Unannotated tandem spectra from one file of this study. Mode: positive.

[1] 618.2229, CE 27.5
- Strong [> 15 %]: 320.0917
- Weak [≤ 15 %]: 292.0952; 336.1227

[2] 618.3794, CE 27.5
- Strong [> 15 %]: 323.1154; 337.1265; 338.1383; 618.3766
- Weak [≤ 15 %]: 88.0764; 242.2473; 256.2634; 257.2667; 294.1124; 308.0919; 321.0975; 322.1067; 336.1227; 582.4971

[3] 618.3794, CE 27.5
- Strong [> 15 %]: 323.1154; 337.1265; 338.1383; 618.3766
- Weak [≤ 15 %]: 88.0764; 242.2473; 256.2634; 257.2667; 294.1124; 308.0919; 321.0975; 322.1067; 336.1227; 582.4971

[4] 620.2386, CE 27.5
- Strong [> 15 %]: 319.0839; 334.1073; 620.2397
- Weak [≤ 15 %]: 290.0812; 304.0603; 318.0762

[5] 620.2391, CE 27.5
- Strong [> 15 %]: 319.0837; 334.1072
- Weak [≤ 15 %]: 290.0811; 304.0600; 318.0758; 320.0906; 336.1234; 620.2400

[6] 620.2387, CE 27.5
- Strong [> 15 %]: 319.0839; 334.1072; 620.2381
- Weak [≤ 15 %]: 290.0806; 304.0603; 318.0757; 320.0912; 336.1229

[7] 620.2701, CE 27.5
- Strong [> 15 %]: 58.0661; 281.0806; 296.1042; 620.2708
- Weak [≤ 15 %]: 265.0866; 335.1290; 349.1067; 349.1454; 360.1092; 367.1538; 395.1500

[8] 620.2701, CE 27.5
- Strong [> 15 %]: 58.0661; 281.0806; 296.1042; 620.2708
- Weak [≤ 15 %]: 265.0866; 335.1290; 349.1067; 349.1454; 360.1092; 367.1538; 395.1500

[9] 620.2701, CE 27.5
- Strong [> 15 %]: 58.0661; 281.0806; 296.1042; 620.2708
- Weak [≤ 15 %]: 265.0866; 335.1290; 349.1067; 349.1454; 360.1092; 367.1538; 395.1500

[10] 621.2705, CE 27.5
- Strong [> 15 %]: 561.2504; 621.2709
- Weak [≤ 15 %]: 70.9070; 127.1454; 196.9306; 339.1419; 431.1881; 432.1948; 445.2001; 459.2174; 460.2279; 461.2348; 475.3422; 477.2311; 488.2222; 489.2329; 504.2155; 505.2247; 515.2375; 519.2025; 533.2606; 617.9102

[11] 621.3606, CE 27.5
- Strong [> 15 %]: 621.3608
- Weak [≤ 15 %]: 76.0708; 120.9629; 182.8182; 367.1346; 473.7680; 559.7367

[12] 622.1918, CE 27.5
- Strong [> 15 %]: 320.0922; 334.1062; 384.1237; 396.0854; 411.1096; 426.1333; 470.1260; 560.1915; 604.1813
- Weak [≤ 15 %]: 63.9563; 98.9372; 368.0906; 370.1050; 385.1302; 444.1384

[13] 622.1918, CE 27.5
- Strong [> 15 %]: 319.0834; 320.0894; 334.1067; 335.1104; 336.1192; 396.0852; 410.1022; 411.1097; 440.0769; 442.1346; 455.0987; 470.1234; 604.1818; 622.1840
- Weak [≤ 15 %]: 321.0945; 358.0710; 365.1391; 382.1071; 384.1243; 397.0941; 427.1076; 545.2006

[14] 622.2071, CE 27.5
- Strong [> 15 %]: 58.0661; 236.0830; 251.1063; 264.0780; 279.1014; 622.2060
- Weak [≤ 15 %]: 191.0848; 219.0798; 220.0881; 221.0968; 223.1122; 233.0966; 247.0746; 248.0835; 249.0551; 319.0831; 320.0922; 321.0994; 334.1079; 336.1230; 577.1491

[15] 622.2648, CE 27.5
- Strong [> 15 %]: 320.0917; 622.2651

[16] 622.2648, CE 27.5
- Strong [> 15 %]: 320.0917; 622.2651

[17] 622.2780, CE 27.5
- Strong [> 15 %]: 475.2130; 622.2770
- Weak [≤ 15 %]: 113.0100; 113.0199; 167.1696; 309.2780; 330.3397; 461.1954; 462.2025; 476.2212; 477.2242; 531.5109; 535.2389; 548.2319; 563.2650

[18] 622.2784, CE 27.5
- Strong [> 15 %]: 475.2125; 622.2772
- Weak [≤ 15 %]: 99.9332; 144.9641; 243.8596; 476.2196; 477.2282; 489.2203

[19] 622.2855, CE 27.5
- Strong [> 15 %]: 58.0661; 265.0857; 297.1120; 622.2881
- Weak [≤ 15 %]: 83.0500; 85.0292; 101.0605; 190.0868; 219.0817; 237.0907; 247.0764; 282.0883; 342.1719; 460.2300

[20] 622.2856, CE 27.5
- Strong [> 15 %]: 58.0661; 265.0858; 297.1119; 622.2868
- Weak [≤ 15 %]: 83.0500; 85.0292; 99.0446; 101.0600; 237.0908; 279.1027; 282.0888; 342.1700; 460.2346

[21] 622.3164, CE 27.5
- Strong [> 15 %]: 320.0918; 622.3154
- Weak [≤ 15 %]: 292.0972

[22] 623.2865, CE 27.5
- Strong [> 15 %]: 476.2214; 545.2567; 563.2651; 623.2808
- Weak [≤ 15 %]: 251.1069; 296.7739

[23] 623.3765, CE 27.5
- Strong [> 15 %]: 623.3768
- Weak [≤ 15 %]: 57.0163; 67.0552; 81.0707; 90.0410; 95.0864; 149.1782; 199.2046; 281.9493

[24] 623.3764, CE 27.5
- Strong [> 15 %]: 623.3770
- Weak [≤ 15 %]: 56.9175; 81.0710; 107.0860; 139.1660; 146.1007; 152.1758; 220.7626; 250.9928; 267.9050; 343.1366; 527.1937

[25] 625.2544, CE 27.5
- Strong [> 15 %]: 58.0660; 121.0650; 308.0680; 320.0929; 321.0999; 322.1038; 334.1086; 336.1231; 337.1278; 338.1342; 352.1521; 488.1714; 625.2601
- Weak [≤ 15 %]: 72.9432; 89.0639; 163.1542; 190.0490; 207.9530; 265.0883; 297.1964; 323.1108

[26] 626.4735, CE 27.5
- Strong [> 15 %]: 168.1383; 182.1542; 210.1853; 320.0918; 397.3069; 439.3577
- Weak [≤ 15 %]: 185.1644; 196.1691; 199.1804; 209.2016; 212.1656; 224.2011; 227.1750; 227.2122; 334.1077; 336.1219; 425.3369

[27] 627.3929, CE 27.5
- Strong [> 15 %]: 333.1732; 351.1840; 369.1947; 627.3910
- Weak [≤ 15 %]: 335.0771; 336.1230; 350.1004; 351.1055; 374.2011

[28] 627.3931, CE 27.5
- Strong [> 15 %]: 333.1734; 351.1841; 369.1949; 627.3920
- Weak [≤ 15 %]: 67.0551; 81.0706; 93.0703; 374.1999

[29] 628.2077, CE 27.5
- Strong [> 15 %]: 319.0837; 334.1072
- Weak [≤ 15 %]: 290.0810; 304.0602; 318.0759; 320.0911

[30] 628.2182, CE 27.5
- Strong [> 15 %]: 334.1074; 530.1808; 628.2178
- Weak [≤ 15 %]: 319.0835; 320.0921; 482.1257; 496.1381; 500.1785; 512.1721; 514.1498; 515.1550

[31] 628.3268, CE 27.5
- Strong [> 15 %]: 321.0996; 336.1229; 628.3270
- Weak [≤ 15 %]: 292.0963; 315.1638; 316.1658; 320.0916; 333.1743; 334.1772

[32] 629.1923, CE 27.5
- Strong [> 15 %]: 412.1135; 426.0969; 440.1126; 441.1208; 456.1436; 629.1915
- Weak [≤ 15 %]: 239.0940; 319.0840; 334.1064; 424.1162; 585.2012

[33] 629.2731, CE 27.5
- Strong [> 15 %]: 91.0579; 629.2745
- Weak [≤ 15 %]: 69.0043; 73.0474; 81.0704; 117.9969; 225.0428; 226.0429; 263.8719; 285.0086; 299.0609; 300.0620; 326.0215; 371.1001; 439.2817; 497.8404

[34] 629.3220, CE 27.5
- Strong [> 15 %]: 320.0916; 629.3226
- Weak [≤ 15 %]: 189.0789; 251.1069; 255.1024; 318.0766; 321.0984; 322.1026; 336.1230; 337.1261; 346.1070; 436.2486

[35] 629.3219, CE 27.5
- Strong [> 15 %]: 320.0916; 629.3229
- Weak [≤ 15 %]: 176.0709; 189.0789; 251.1069; 255.1014; 318.0765; 321.0981; 322.1020; 336.1226; 337.1264; 436.2488; 611.3143

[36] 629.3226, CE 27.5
- Strong [> 15 %]: 320.0917; 336.1225; 337.1263; 629.3237
- Weak [≤ 15 %]: 189.0790; 318.0766; 321.0980; 322.1028; 436.2509

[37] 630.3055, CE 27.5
- Strong [> 15 %]: 320.0915; 630.3061
- Weak [≤ 15 %]: 292.0966; 336.1227

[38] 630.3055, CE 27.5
- Strong [> 15 %]: 320.0915; 630.3066
- Weak [≤ 15 %]: 336.1227

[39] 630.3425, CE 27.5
- Strong [> 15 %]: 336.1230; 630.3423
- Weak [≤ 15 %]: 292.0970; 320.0916; 321.0995

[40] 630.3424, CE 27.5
- Strong [> 15 %]: 336.1226; 630.3385
- Weak [≤ 15 %]: 320.0913; 321.0993

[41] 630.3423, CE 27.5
- Strong [> 15 %]: 320.0914; 376.1179; 630.3420
- Weak [≤ 15 %]: 148.8426; 159.0444; 176.0707; 321.0987; 322.1071; 333.1009; 334.1076; 336.1188; 376.1639; 394.1318; 520.2500

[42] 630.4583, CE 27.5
- Strong [> 15 %]: 144.1020; 236.1492; 336.1227; 374.2179; 474.3786; 630.4545
- Weak [≤ 15 %]: 58.0661; 60.0816; 83.0861; 162.1124; 242.2487; 290.2685; 320.0917; 321.0996; 392.2277; 456.3683; 612.4391

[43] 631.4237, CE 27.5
- Strong [> 15 %]: 317.1784; 335.1890; 353.1994; 595.4030
- Weak [≤ 15 %]: 320.0915; 321.0960; 335.1540; 336.1229; 337.1256; 358.2060; 613.4124

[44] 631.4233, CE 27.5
- Strong [> 15 %]: 317.1785; 335.1893; 336.1231; 337.1261; 353.1985
- Weak [≤ 15 %]: 320.0918; 321.0970; 322.1021; 336.1896; 358.2044; 595.4035; 613.4119

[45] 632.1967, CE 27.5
- Strong [> 15 %]: 177.0784; 470.1448; 632.1965
- Weak [≤ 15 %]: 452.1331

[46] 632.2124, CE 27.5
- Strong [> 15 %]: 319.0840; 334.1075; 452.1492; 632.2127
- Weak [≤ 15 %]: 290.0801; 304.0601; 318.0761; 422.1020; 436.1172; 437.1267; 614.2000

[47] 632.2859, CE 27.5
- Strong [> 15 %]: 459.2172; 533.2556; 592.2677; 632.2871
- Weak [≤ 15 %]: 90.9284; 91.0542; 93.0708; 99.0444; 247.2554; 320.0896; 336.1219; 460.2257; 461.2349; 519.2422; 542.4048; 556.2218; 572.2650

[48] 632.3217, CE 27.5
- Strong [> 15 %]: 320.0917; 322.1071; 632.3228
- Weak [≤ 15 %]: 307.0832; 334.1094; 336.1248; 338.1391; 388.1177

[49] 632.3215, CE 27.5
- Strong [> 15 %]: 320.0916; 632.3218
- Weak [≤ 15 %]: 336.1224

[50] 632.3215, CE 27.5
- Strong [> 15 %]: 320.0916; 632.3220

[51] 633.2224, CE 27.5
- Strong [> 15 %]: 320.0914; 454.1280; 455.1363; 470.1594; 481.1146; 496.1388; 633.2227
- Weak [≤ 15 %]: 318.0760; 319.0816; 332.0906; 334.1070; 335.1100; 346.1062; 362.1036; 442.1641; 453.1218; 468.1436; 617.1920

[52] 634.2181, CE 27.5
- Strong [> 15 %]: 320.0917
- Weak [≤ 15 %]: 292.0964

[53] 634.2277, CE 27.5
- Strong [> 15 %]: 320.0910; 321.0954; 322.1034; 323.1148; 338.1384; 380.1117; 404.1143; 500.1715; 508.1949; 518.1852; 536.1909; 634.2241
- Weak [≤ 15 %]: 107.0948; 187.1521; 324.0834; 336.1224; 337.1287; 402.3431; 418.0920; 472.1772; 480.1994; 497.7193

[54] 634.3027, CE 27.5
- Strong [> 15 %]: 421.2388; 447.2173; 461.2325; 462.2418; 533.2552; 593.2761; 594.2797; 634.3026
- Weak [≤ 15 %]: 433.2419; 434.2477; 459.2180; 460.2215; 479.2455; 493.2632; 494.2690; 505.2243; 519.2405; 534.2626; 535.2674; 574.2800; 579.2610; 592.2682

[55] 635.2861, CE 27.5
- Strong [> 15 %]: 575.2671; 635.2870
- Weak [≤ 15 %]: 59.0229; 81.0707; 93.0708; 162.9296; 196.8600; 213.9536; 352.1533; 459.2176; 460.2275; 461.2367; 473.1952; 487.2118; 502.2385; 503.2492; 533.2571; 547.2693; 560.2307; 593.2754

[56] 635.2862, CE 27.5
- Strong [> 15 %]: 577.2466; 592.2690; 635.2858
- Weak [≤ 15 %]: 50.0327; 54.0590; 118.0356; 164.8858; 320.0918; 459.2169; 460.2228; 517.2243; 532.2445; 533.2517; 563.2281; 591.2576

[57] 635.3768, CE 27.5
- Strong [> 15 %]: 635.3756
- Weak [≤ 15 %]: 78.0984; 81.0707; 85.0289; 95.0860; 99.0438; 107.0862; 199.1477; 280.3187; 330.8978; 367.1331; 587.6743

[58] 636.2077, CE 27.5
- Strong [> 15 %]: 322.1071; 334.1084; 336.1237; 352.0814; 367.1051; 636.2057
- Weak [≤ 15 %]: 294.1130; 295.1151; 319.0828; 320.0905; 321.0988; 335.1108; 338.1375; 353.0886; 368.1129; 456.1056; 474.1555

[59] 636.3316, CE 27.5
- Strong [> 15 %]: 319.0837; 334.1072
- Weak [≤ 15 %]: 290.0807; 304.0614; 318.0749; 636.3346

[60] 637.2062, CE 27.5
- Strong [> 15 %]: 188.0706; 475.1532; 637.2059
- Weak [≤ 15 %]: 135.0443; 149.0601; 169.0313; 189.0783; 190.0864; 206.0812; 209.0268; 222.0583; 268.0631; 296.0580; 306.0878; 312.1249; 313.1273; 315.0687; 324.1003; 337.0535; 337.1328; 388.1228; 430.1320

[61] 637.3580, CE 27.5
- Strong [> 15 %]: 345.2423; 535.2896; 637.3605
- Weak [≤ 15 %]: 58.0660; 71.0863; 129.0701; 327.2300

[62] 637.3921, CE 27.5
- Strong [> 15 %]: 637.3920
- Weak [≤ 15 %]: 63.9275; 66.9155; 81.0705; 95.0862; 108.0708; 198.1500

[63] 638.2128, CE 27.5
- Strong [> 15 %]: 320.0917; 638.2133
- Weak [≤ 15 %]: 292.0964

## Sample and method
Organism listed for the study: Coptis chinensis
MS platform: Q Exactive
Study: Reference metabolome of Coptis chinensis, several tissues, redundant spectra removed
